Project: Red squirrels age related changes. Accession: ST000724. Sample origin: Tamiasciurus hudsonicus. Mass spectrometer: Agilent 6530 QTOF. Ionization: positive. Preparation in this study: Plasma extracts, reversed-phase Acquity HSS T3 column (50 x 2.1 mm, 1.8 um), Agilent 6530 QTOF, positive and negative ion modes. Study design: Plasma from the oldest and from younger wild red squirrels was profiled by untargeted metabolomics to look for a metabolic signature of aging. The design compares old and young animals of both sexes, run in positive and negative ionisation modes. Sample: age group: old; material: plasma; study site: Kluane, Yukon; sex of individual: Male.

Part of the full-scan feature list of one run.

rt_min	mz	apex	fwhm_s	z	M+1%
0.51	141.006	4.9e3	3	-	-
0.51	128.019	4.7e3	3	-	-
0.51	142.033	4.1e3	2	-	-
0.51	114.988	3.7e3	2	-	-
0.52	223.990	3.1e3	3	-	-
0.52	146.165	1.7e4	4	-	-
0.52	130.086	1.1e4	2	-	-
0.52	115.087	1.1e4	2	-	-
0.52	203.223	3.5e3	3	-	-
0.52	249.146	3.3e3	2	-	-
0.53	272.944	8.1e3	3	1	20
0.53	169.094	7.2e3	4	-	-
0.53	64.017	4.0e3	2	-	-
0.54	313.036	1.1e4	3	-	-
0.54	155.079	1.0e4	3	-	-
0.54	327.052	8.9e3	3	-	-
0.54	516.998	6.4e3	3	1	13
0.54	340.931	3.8e3	2	-	-
0.54	652.972	3.6e3	2	-	-
0.54	680.870	3.3e3	3	-	-
0.54	476.907	3.3e3	2	-	-
0.54	544.896	3.0e3	3	-	-
0.54	612.885	3.0e3	3	-	-
0.54	381.022	3.0e3	3	-	-
0.55	736.857	1.1e4	2	-	-
0.55	804.846	1.0e4	2	-	-
0.55	940.820	8.0e3	2	-	-
0.55	812.832	4.4e3	3	-	-
0.55	531.014	4.2e3	2	-	-
0.55	676.862	4.1e3	2	-	-
0.55	584.984	3.8e3	3	-	-
0.55	245.050	3.6e3	3	-	-
0.55	914.812	3.4e3	2	-	-
0.55	463.026	3.2e3	3	-	-
0.55	599.002	2.9e3	3	-	-
0.56	446.888	1.4e4	3	-	-
0.56	378.901	1.2e4	3	-	-
0.56	514.876	7.5e3	3	-	-
0.56	174.938	7.0e3	3	-	-
0.56	582.864	6.7e3	2	-	-
0.56	106.951	6.6e3	3	-	-
0.56	778.834	5.7e3	2	-	-
0.56	310.913	4.9e3	3	-	-
0.56	650.853	4.7e3	2	-	-
0.56	873.334	3.3e3	2	-	-
0.56	244.925	3.1e3	2	-	-
0.57	488.874	1.3e4	2	-	-
0.57	731.845	3.0e3	2	-	-
0.57	410.857	1.5e4	2	-	-
0.57	191.077	1.1e4	4	-	-
0.57	342.870	9.3e3	2	-	-
0.57	284.910	6.4e3	2	-	-
0.58	148.935	5.4e3	3	-	-
0.58	183.111	5.4e3	2	-	-
0.58	332.841	5.4e3	2	-	-
0.58	460.784	4.4e3	2	-	-
0.58	586.729	4.2e3	2	-	-
0.58	334.838	4.2e3	2	-	-
0.58	458.786	3.5e3	3	-	-
0.59	392.796	8.2e3	2	-	-
0.59	390.799	5.7e3	3	-	-
0.59	394.793	3.3e3	2	-	-
0.59	516.745	2.9e3	2	-	-
0.60	382.766	4.6e3	3	-	-
0.60	222.869	4.2e3	3	-	-
0.60	442.723	3.5e3	2	-	-
0.60	576.699	3.5e3	2	-	-
0.60	452.752	3.3e3	3	-	-
0.60	518.740	3.2e3	3	-	-
0.61	384.763	3.5e3	2	-	-
0.62	496.827	8.4e3	4	-	-
0.62	782.441	3.2e3	2	-	-
0.62	498.819	3.2e3	3	-	-
0.62	844.593	3.1e3	4	-	-
0.62	846.584	3.1e3	2	-	-
0.62	780.439	2.9e3	3	-	-
0.63	220.042	9.5e3	4	-	-
0.63	83.004	5.8e3	3	-	-
0.64	223.070	1.8e4	2	1	9
0.64	263.058	9.1e3	3	-	-
0.64	59.057	6.0e3	3	-	-
0.64	58.049	3.7e3	4	-	-
0.64	177.086	3.4e3	3	-	-
0.65	114.046	8.5e3	2	-	-
0.65	241.080	8.2e3	2	-	-
0.65	145.028	6.4e3	4	-	-
0.65	325.091	5.2e3	3	-	-
0.65	85.010	4.0e3	4	-	-
0.65	163.038	3.3e3	4	-	-
0.66	90.037	1.3e4	4	-	-
0.66	129.045	1.1e4	3	-	-
0.66	320.207	6.0e3	3	-	-
0.66	172.035	5.9e3	3	-	-
0.66	104.052	3.4e3	3	-	-
0.66	183.063	3.1e3	2	-	-
0.67	471.038	2.8e3	2	-	-
0.68	449.059	4.0e3	2	-	-
0.71	174.048	5.9e3	4	-	-
0.71	219.167	4.8e3	5	-	-
0.72	151.142	1.4e4	3	-	-
0.72	132.985	1.1e4	3	-	-
0.72	266.105	4.7e3	4	-	-
0.72	207.168	3.5e3	3	-	-
0.72	212.973	3.5e3	3	-	-
0.72	349.002	3.2e3	3	-	-
0.72	180.993	1.7e4	5	-	-
0.72	76.074	1.2e4	5	-	-
0.72	65.004	1.0e4	4	-	-
0.72	249.154	8.5e3	5	1	17
0.72	73.027	8.4e3	4	-	-
0.72	156.040	5.7e3	9	-	-
0.72	55.016	3.6e3	3	-	-
0.72	339.073	3.6e3	3	-	-
0.72	90.053	3.3e3	7	-	-
0.72	229.151	3.0e3	6	-	-
0.73	95.009	1.8e4	4	-	-
0.73	178.999	8.8e3	3	-	-
0.73	295.031	7.0e3	3	-	-
0.73	361.053	6.4e3	6	-	-
0.73	238.953	4.1e3	4	-	-
0.73	317.008	3.1e3	4	-	-
0.75	258.979	3.9e3	4	-	-
0.75	216.017	3.8e3	4	-	-
0.75	439.041	3.6e3	3	-	-
0.75	145.034	3.0e3	8	-	-
0.76	156.072	4.8e3	8	-	-
0.78	171.027	6.8e3	4	-	-
0.78	193.010	3.4e3	5	-	-
0.79	339.089	2.9e3	9	-	-
0.80	178.996	8.3e3	5	1	7
0.80	76.996	3.2e3	8	-	-
0.81	142.940	3.5e3	4	-	-
0.82	157.012	7.5e3	4	-	-
0.83	181.003	5.5e3	3	-	-
0.84	276.109	6.2e3	11	-	-
0.85	175.002	1.5e4	26	-	-
0.85	286.120	5.6e3	3	-	-
0.86	217.067	3.9e3	5	-	-
0.86	146.045	3.8e3	3	-	-
0.86	128.033	3.1e3	6	-	-
0.87	217.070	4.2e3	7	-	-
0.87	164.920	3.8e3	7	-	-
0.88	194.023	2.8e3	12	-	-
0.88	219.096	7.7e3	5	-	-
0.88	166.083	5.2e3	5	-	-
0.88	113.027	3.4e3	10	-	-
0.89	254.115	1.8e4	6	1	16
0.89	55.055	1.4e4	6	-	-
0.89	162.058	4.5e3	4	-	-
0.89	128.068	4.2e3	15	-	-
0.90	84.045	1.0e4	4	-	-
0.90	289.212	8.6e3	5	1	23
0.90	155.041	4.9e3	7	-	-
0.90	142.939	4.8e3	14	-	-
0.91	174.043	5.7e3	2	-	-
0.91	190.995	4.9e3	5	-	-
0.93	74.024	8.6e3	7	-	-
0.93	189.124	5.7e3	5	-	-
0.93	245.077	3.6e3	8	-	-
0.94	139.049	1.4e4	5	-	-
0.94	267.060	5.8e3	5	-	-
0.96	266.121	1.2e4	5	-	-
0.96	174.049	6.1e3	4	-	-
0.97	181.000	4.7e3	11	-	-
0.97	143.069	3.8e3	4	-	-
0.97	296.069	3.4e3	5	-	-
0.98	158.117	2.8e3	6	-	-
0.98	262.129	3.3e3	5	-	-
0.98	176.099	3.1e3	6	-	-
0.98	190.074	3.0e3	3	-	-
0.99	305.208	1.7e4	5	1	22
0.99	153.045	1.4e4	3	-	-
0.99	172.041	8.8e3	16	-	-
0.99	56.051	5.9e3	5	-	-
0.99	180.995	5.4e3	5	-	-
0.99	124.042	5.1e3	7	-	-
1.00	205.034	8.7e3	5	-	-
1.00	286.094	8.2e3	5	1	17
1.00	134.036	7.0e3	6	-	-
1.00	91.040	6.3e3	12	-	-
1.00	102.056	4.3e3	7	-	-
1.00	63.045	3.5e3	11	-	-
1.01	231.099	1.2e4	5	-	-
1.01	233.012	8.7e3	5	-	-
1.01	110.013	4.1e3	13	-	-
1.02	95.011	1.7e4	6	1	4
1.02	65.007	1.2e4	5	-	-
1.02	160.021	7.5e3	4	-	-
1.03	73.030	1.0e4	5	-	-
1.03	161.010	7.9e3	6	-	-
1.03	55.019	4.4e3	5	-	-
1.03	140.036	3.9e3	2	-	-
1.03	280.140	3.4e3	5	-	-
1.03	273.076	6.0e3	5	-	-
1.03	157.048	5.9e3	9	-	-
1.03	168.098	5.3e3	6	-	-
1.03	219.019	3.3e3	4	-	-
1.04	116.105	2.9e3	6	-	-
1.05	237.000	3.0e3	6	-	-
1.06	129.018	4.3e3	4	-	-
